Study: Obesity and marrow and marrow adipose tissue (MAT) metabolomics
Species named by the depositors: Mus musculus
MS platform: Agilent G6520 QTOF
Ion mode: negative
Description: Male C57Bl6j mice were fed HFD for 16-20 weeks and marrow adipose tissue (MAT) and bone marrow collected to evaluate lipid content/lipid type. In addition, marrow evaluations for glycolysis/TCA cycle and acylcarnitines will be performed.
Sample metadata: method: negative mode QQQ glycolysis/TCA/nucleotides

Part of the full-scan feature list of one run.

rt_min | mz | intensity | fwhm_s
12.86 | 284.268 | 2.2e3 | 79
12.87 | 253.218 | 9.6e2 | 69
13.10 | 160.842 | 5.3e3 | 237
13.10 | 247.042 | 3.9e3 | 116
13.10 | 164.836 | 1.8e3 | 25
13.12 | 248.973 | 8.0e4 | 358
13.12 | 421.222 | 9.6e2 | 9
13.14 | 162.838 | 4.8e3 | 9
13.19 | 268.903 | 1.3e3 | 11
13.25 | 207.070 | 1.5e3 | 126
13.30 | 136.891 | 9.1e2 | 23
13.44 | 311.168 | 1.8e3 | 6
13.45 | 778.020 | 1.1e3 | 15
13.50 | 662.102 | 1.7e3 | 12
13.50 | 736.035 | 1.0e3 | 13
13.52 | 540.055 | 1.2e5 | 12
13.52 | 720.062 | 1.0e4 | 12
13.52 | 562.037 | 3.2e3 | 13
13.52 | 598.011 | 9.6e2 | 12
13.54 | 194.906 | 1.4e3 | 21
13.60 | 312.903 | 9.2e2 | 7
13.65 | 339.035 | 1.4e3 | 85
13.68 | 325.020 | 3.2e3 | 223
13.73 | 274.051 | 1.2e3 | 32
13.77 | 194.906 | 1.1e3 | 11
13.83 | 211.000 | 2.2e3 | 16
13.97 | 421.227 | 1.2e3 | 16
14.13 | 327.018 | 1.5e3 | 157
14.17 | 662.104 | 1.5e3 | 11
14.17 | 174.955 | 1.2e3 | 146
14.23 | 234.923 | 3.2e3 | 222
14.28 | 274.054 | 1.0e3 | 9
14.31 | 348.873 | 1.1e3 | 18
14.38 | 529.291 | 9.1e2 | 152
14.45 | 270.899 | 9.4e2 | 20
14.53 | 370.870 | 1.3e3 | 68
14.55 | 470.257 | 1.2e3 | 97
14.55 | 293.893 | 9.2e2 | 11
14.63 | 272.885 | 9.4e2 | 58
14.65 | 515.283 | 1.1e3 | 63
